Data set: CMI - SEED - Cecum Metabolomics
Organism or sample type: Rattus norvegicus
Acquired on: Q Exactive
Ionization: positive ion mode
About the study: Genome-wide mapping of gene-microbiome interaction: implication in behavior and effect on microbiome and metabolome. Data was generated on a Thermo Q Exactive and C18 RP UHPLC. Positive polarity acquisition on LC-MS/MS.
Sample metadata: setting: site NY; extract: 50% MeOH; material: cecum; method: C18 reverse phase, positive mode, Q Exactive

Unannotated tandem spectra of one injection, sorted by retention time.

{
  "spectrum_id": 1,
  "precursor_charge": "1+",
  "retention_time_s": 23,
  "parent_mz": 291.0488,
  "ms2": [[159.028, 100], [160.031, 3], [174.039, 13], [175.002, 45], [176.005, 2], [291.048, 6]]
}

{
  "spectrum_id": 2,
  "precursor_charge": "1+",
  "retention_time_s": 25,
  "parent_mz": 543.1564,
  "ms2": [[59.969, 1], [159.028, 100], [174.039, 6], [275.075, 17], [285.141, 1], [291.069, 15]]
}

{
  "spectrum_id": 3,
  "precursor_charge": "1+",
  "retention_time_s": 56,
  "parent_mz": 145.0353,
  "ms2": [[60.987, 1], [78.997, 2], [84.960, 11], [97.008, 9], [98.060, 2], [102.970, 1], [104.009, 2], [118.065, 30], [121.966, 10], [122.019, 100], [123.022, 1], [126.955, 1]]
}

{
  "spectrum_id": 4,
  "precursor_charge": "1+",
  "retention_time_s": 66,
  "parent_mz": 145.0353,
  "ms2": [[56.965, 1], [62.929, 2], [84.960, 10], [97.008, 8], [98.060, 2], [104.009, 2], [116.966, 1], [118.065, 4], [121.966, 8], [122.019, 100], [123.023, 1]]
}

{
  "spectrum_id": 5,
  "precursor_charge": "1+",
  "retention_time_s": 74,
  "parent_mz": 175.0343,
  "ms2": [[117.109, 5], [132.081, 7], [146.060, 100], [147.064, 7], [151.938, 9], [175.035, 20]]
}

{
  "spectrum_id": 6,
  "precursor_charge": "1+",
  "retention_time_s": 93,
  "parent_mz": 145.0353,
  "ms2": [[78.998, 2], [84.960, 12], [97.008, 9], [102.970, 1], [104.009, 2], [117.070, 1], [121.966, 8], [122.019, 100]]
}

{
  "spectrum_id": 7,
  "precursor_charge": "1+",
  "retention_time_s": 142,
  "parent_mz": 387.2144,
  "ms2": [[60.040, 5], [86.097, 11], [149.895, 5], [180.223, 5], [259.794, 6], [264.148, 6], [387.215, 100]]
}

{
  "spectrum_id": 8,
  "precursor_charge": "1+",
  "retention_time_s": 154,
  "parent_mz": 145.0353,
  "ms2": [[62.929, 4], [78.997, 1], [84.960, 7], [97.008, 9], [103.956, 1], [104.009, 3], [117.070, 1], [121.966, 16], [122.019, 100], [128.049, 1]]
}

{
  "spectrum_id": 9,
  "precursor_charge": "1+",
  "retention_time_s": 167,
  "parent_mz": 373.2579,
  "ms2": [[57.960, 5], [68.991, 5], [86.096, 50], [121.942, 7], [129.102, 6], [178.806, 7], [215.138, 7], [243.134, 10], [373.257, 100]]
}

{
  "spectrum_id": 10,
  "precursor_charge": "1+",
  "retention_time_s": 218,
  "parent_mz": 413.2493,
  "ms2": [[60.990, 5], [71.059, 5], [71.091, 5], [352.876, 5], [354.922, 6], [371.220, 10], [373.235, 76], [413.251, 100]]
}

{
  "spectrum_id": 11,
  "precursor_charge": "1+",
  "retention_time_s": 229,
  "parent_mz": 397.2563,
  "ms2": [[95.987, 3], [106.874, 3], [148.908, 3], [272.128, 34], [392.393, 4], [397.256, 100]]
}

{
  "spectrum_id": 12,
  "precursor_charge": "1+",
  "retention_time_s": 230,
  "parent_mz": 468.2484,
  "ms2": [[69.094, 2], [88.958, 2], [105.050, 2], [110.072, 3], [122.863, 2], [211.751, 2], [271.142, 2], [285.160, 18], [296.771, 2], [343.165, 23], [344.173, 100], [345.177, 9], [352.271, 2], [468.249, 27]]
}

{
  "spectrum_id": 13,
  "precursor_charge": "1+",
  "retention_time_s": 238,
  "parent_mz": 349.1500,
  "ms2": [[147.152, 6], [176.138, 5], [224.065, 53], [225.073, 39], [226.082, 32], [257.064, 29], [349.150, 100]]
}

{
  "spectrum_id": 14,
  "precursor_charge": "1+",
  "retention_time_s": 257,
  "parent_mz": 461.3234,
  "ms2": [[73.999, 6], [270.706, 6], [389.252, 26], [461.325, 100]]
}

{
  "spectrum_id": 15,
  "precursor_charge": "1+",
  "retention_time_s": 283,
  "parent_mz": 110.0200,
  "ms2": [[55.055, 2], [67.055, 23], [69.934, 1], [72.937, 7], [77.999, 13], [79.055, 2], [81.070, 3], [86.006, 2], [87.004, 100], [88.004, 2], [93.044, 2], [96.009, 9]]
}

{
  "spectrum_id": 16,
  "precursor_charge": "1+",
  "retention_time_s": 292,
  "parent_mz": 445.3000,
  "ms2": [[56.925, 5], [70.036, 9], [75.027, 43], [76.917, 7], [108.910, 8], [109.981, 9], [153.100, 9], [391.068, 9], [427.248, 11], [445.305, 100]]
}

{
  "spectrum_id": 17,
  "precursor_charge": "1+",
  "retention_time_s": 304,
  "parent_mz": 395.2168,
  "ms2": [[62.982, 36], [73.932, 5], [75.072, 5], [95.018, 5], [179.205, 5], [289.156, 6], [395.218, 100]]
}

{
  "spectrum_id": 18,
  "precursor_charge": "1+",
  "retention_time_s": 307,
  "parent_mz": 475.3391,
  "ms2": [[72.066, 2], [80.948, 4], [82.945, 35], [91.081, 3], [116.006, 3], [120.915, 2], [263.719, 3], [406.420, 3], [475.339, 100]]
}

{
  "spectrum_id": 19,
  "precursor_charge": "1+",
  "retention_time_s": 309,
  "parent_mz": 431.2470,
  "ms2": [[53.999, 6], [284.972, 7], [413.237, 35], [431.250, 100]]
}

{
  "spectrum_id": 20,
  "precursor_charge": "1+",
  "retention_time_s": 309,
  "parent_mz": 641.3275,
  "ms2": [[91.913, 2], [93.859, 2], [127.963, 2], [212.065, 33], [213.070, 2], [224.066, 100], [225.069, 9], [315.167, 16], [336.139, 3], [337.149, 58], [338.151, 6], [349.149, 8], [420.220, 2], [493.807, 2]]
}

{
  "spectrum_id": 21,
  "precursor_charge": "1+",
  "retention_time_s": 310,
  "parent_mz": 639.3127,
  "ms2": [[73.100, 3], [73.944, 3], [106.063, 3], [212.066, 22], [224.066, 100], [313.152, 15], [335.134, 59], [337.150, 19], [347.134, 21]]
}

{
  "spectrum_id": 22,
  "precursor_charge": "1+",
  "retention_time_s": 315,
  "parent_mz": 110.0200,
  "ms2": [[67.054, 12], [72.937, 7], [77.999, 10], [81.070, 4], [86.006, 2], [87.004, 100], [90.948, 4], [96.009, 10]]
}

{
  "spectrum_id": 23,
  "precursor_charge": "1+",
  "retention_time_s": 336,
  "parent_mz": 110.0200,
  "ms2": [[67.055, 5], [72.937, 5], [77.999, 15], [81.070, 2], [86.006, 4], [87.004, 100], [88.004, 1], [90.948, 1], [96.009, 12]]
}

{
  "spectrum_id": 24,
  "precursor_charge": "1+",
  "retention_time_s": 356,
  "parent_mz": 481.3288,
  "ms2": [[104.107, 38], [184.073, 38], [210.861, 7], [220.822, 5], [395.893, 7], [423.912, 6], [441.876, 8], [481.328, 100]]
}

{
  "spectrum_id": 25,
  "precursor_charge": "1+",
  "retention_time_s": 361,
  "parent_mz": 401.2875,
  "ms2": [[115.037, 37], [166.796, 2], [255.211, 4], [383.328, 9], [401.288, 100]]
}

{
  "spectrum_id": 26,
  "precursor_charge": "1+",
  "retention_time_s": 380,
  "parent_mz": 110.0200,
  "ms2": [[67.055, 6], [72.937, 4], [77.999, 11], [81.070, 3], [86.007, 4], [87.004, 100], [90.948, 3], [96.009, 9]]
}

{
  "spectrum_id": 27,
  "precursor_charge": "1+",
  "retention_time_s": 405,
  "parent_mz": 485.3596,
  "ms2": [[86.076, 6], [105.009, 5], [481.912, 7], [485.363, 100]]
}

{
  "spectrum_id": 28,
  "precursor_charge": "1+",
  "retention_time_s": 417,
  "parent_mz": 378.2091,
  "ms2": [[65.034, 3], [90.948, 3], [91.113, 3], [123.044, 5], [125.093, 2], [178.878, 2], [223.741, 3], [281.267, 3], [333.150, 5], [335.167, 36], [336.171, 4], [337.183, 100], [338.124, 3], [338.185, 13], [353.175, 4], [355.193, 42], [356.195, 6], [361.275, 5]]
}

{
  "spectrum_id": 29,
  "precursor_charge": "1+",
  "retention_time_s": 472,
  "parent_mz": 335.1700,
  "ms2": [[77.037, 5], [139.988, 5], [218.977, 6], [237.057, 8], [331.134, 11], [333.151, 34], [335.167, 100]]
}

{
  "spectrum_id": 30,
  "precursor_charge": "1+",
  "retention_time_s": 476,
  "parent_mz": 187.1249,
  "ms2": [[83.086, 5], [88.022, 29], [122.964, 16], [183.804, 4], [187.123, 100]]
}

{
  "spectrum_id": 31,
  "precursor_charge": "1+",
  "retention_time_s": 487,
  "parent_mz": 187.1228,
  "ms2": [[88.022, 35], [122.965, 19], [180.218, 3], [187.123, 100]]
}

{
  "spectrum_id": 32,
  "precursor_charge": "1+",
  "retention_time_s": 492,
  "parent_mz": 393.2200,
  "ms2": [[136.069, 5], [309.152, 24], [311.168, 22], [329.178, 100], [330.180, 9], [347.189, 26]]
}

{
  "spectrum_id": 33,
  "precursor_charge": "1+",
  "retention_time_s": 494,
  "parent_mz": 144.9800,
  "ms2": [[62.929, 20], [103.956, 14], [121.966, 100], [122.970, 1], [131.962, 1], [144.982, 4]]
}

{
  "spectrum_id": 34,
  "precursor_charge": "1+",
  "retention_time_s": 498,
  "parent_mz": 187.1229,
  "ms2": [[53.057, 2], [57.971, 2], [83.086, 5], [88.022, 24], [111.915, 2], [122.965, 14], [128.168, 3], [187.123, 100]]
}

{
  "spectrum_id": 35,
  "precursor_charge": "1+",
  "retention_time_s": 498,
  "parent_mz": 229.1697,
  "ms2": [[228.175, 21], [228.232, 30], [229.069, 6], [229.170, 100]]
}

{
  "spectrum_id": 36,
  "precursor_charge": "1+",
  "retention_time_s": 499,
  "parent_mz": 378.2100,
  "ms2": [[61.030, 5], [72.937, 5], [92.092, 6], [335.168, 42], [337.182, 100], [338.186, 9], [353.181, 7], [355.194, 52]]
}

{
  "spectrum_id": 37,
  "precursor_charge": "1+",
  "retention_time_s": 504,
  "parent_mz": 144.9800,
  "ms2": [[62.929, 22], [103.956, 13], [121.966, 100], [122.970, 1], [144.982, 4]]
}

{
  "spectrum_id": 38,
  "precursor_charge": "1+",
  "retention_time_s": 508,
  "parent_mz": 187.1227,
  "ms2": [[59.991, 2], [83.086, 3], [88.022, 21], [113.957, 3], [122.964, 16], [187.123, 100]]
}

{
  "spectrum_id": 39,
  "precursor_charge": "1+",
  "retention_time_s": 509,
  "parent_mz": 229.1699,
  "ms2": [[189.114, 7], [229.169, 100]]
}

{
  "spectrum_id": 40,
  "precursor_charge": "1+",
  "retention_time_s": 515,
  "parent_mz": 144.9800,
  "ms2": [[62.929, 19], [103.956, 13], [121.966, 100], [122.970, 1], [144.982, 3]]
}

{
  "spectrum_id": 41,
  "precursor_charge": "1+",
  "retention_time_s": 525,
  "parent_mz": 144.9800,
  "ms2": [[62.929, 18], [103.956, 13], [121.966, 100], [122.970, 1], [144.982, 3]]
}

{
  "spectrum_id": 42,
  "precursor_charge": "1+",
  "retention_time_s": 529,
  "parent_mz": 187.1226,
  "ms2": [[62.014, 1], [88.022, 9], [122.964, 8], [123.964, 1], [146.096, 2], [187.123, 100]]
}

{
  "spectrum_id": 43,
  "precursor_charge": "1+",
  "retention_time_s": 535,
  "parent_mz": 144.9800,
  "ms2": [[62.929, 20], [103.956, 13], [121.966, 100], [122.970, 1], [144.982, 4]]
}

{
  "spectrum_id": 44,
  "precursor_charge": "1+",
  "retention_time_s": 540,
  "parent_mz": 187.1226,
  "ms2": [[72.986, 1], [84.121, 1], [88.022, 13], [116.106, 1], [122.965, 12], [145.980, 2], [146.994, 1], [187.123, 100]]
}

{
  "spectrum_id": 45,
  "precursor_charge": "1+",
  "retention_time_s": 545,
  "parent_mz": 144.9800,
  "ms2": [[62.929, 19], [103.956, 13], [121.966, 100], [122.970, 1], [144.982, 4]]
}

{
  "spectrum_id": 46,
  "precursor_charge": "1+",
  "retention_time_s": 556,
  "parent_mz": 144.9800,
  "ms2": [[62.929, 20], [103.955, 14], [121.966, 100], [144.982, 4]]
}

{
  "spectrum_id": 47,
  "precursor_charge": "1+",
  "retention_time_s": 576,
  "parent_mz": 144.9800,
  "ms2": [[62.929, 18], [103.955, 15], [120.965, 3], [121.966, 100], [122.964, 1], [144.982, 3]]
}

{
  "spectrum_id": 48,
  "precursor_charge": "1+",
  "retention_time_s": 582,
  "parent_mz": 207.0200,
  "ms2": [[80.109, 2], [91.907, 2], [91.913, 4], [97.906, 3], [115.964, 100], [133.975, 28], [165.992, 3], [168.804, 3], [184.002, 10]]
}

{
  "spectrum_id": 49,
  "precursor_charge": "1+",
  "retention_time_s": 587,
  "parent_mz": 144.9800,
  "ms2": [[62.929, 17], [91.911, 2], [97.093, 2], [103.956, 14], [120.965, 3], [121.966, 100], [122.964, 2], [144.982, 2]]
}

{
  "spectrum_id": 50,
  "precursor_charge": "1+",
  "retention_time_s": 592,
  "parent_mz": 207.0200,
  "ms2": [[115.964, 100], [133.975, 20], [142.119, 3], [184.001, 4]]
}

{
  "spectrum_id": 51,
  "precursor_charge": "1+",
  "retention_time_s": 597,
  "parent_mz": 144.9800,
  "ms2": [[61.898, 1], [62.929, 15], [101.996, 1], [103.956, 10], [120.965, 2], [121.966, 100], [144.982, 5]]
}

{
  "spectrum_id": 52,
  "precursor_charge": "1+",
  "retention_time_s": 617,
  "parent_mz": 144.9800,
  "ms2": [[62.929, 21], [91.912, 2], [103.955, 11], [120.965, 1], [121.966, 100], [144.982, 4]]
}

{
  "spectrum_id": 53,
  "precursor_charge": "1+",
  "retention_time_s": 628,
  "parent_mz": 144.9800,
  "ms2": [[62.929, 20], [103.956, 14], [121.966, 100], [122.970, 1], [144.983, 3]]
}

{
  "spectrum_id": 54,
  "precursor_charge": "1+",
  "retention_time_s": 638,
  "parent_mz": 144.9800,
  "ms2": [[62.929, 21], [103.956, 13], [121.966, 100], [122.970, 1], [144.982, 4]]
}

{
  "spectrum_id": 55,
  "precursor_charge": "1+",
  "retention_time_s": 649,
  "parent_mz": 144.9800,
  "ms2": [[62.929, 20], [103.955, 13], [121.966, 100], [144.982, 4]]
}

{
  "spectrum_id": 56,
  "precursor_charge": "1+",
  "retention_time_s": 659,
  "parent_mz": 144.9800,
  "ms2": [[62.929, 19], [103.956, 11], [121.966, 100], [144.982, 4]]
}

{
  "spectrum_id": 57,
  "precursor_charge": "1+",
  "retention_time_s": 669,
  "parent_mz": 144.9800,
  "ms2": [[62.929, 20], [103.956, 13], [121.966, 100], [122.970, 2], [144.982, 3]]
}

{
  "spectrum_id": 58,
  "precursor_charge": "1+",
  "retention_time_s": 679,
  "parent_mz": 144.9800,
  "ms2": [[62.929, 18], [103.956, 13], [121.966, 100], [122.970, 1], [144.982, 3]]
}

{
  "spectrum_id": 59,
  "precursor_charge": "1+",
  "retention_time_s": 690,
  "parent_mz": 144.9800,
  "ms2": [[62.929, 20], [103.955, 13], [121.966, 100], [122.970, 1], [144.982, 3]]
}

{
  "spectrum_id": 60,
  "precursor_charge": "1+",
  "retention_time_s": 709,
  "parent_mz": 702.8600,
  "ms2": [[65.892, 1], [90.977, 56], [91.909, 2], [91.914, 1], [135.904, 1], [158.964, 58], [161.007, 1], [217.882, 1], [226.952, 100], [227.956, 1], [294.940, 2], [297.197, 1], [312.742, 1], [321.679, 1], [362.927, 11], [570.929, 1]]
}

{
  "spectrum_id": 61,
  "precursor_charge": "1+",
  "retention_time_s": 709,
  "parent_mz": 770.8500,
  "ms2": [[61.919, 2], [90.977, 59], [141.815, 2], [158.964, 67], [226.952, 100], [227.956, 2], [260.062, 2], [297.927, 2], [341.155, 2], [360.249, 2], [362.926, 13], [468.087, 2], [533.079, 2]]
}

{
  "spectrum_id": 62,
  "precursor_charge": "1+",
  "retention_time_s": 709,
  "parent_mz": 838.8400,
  "ms2": [[90.977, 40], [136.858, 3], [158.964, 61], [226.952, 100], [226.972, 5], [362.928, 16], [430.914, 6], [616.319, 3]]
}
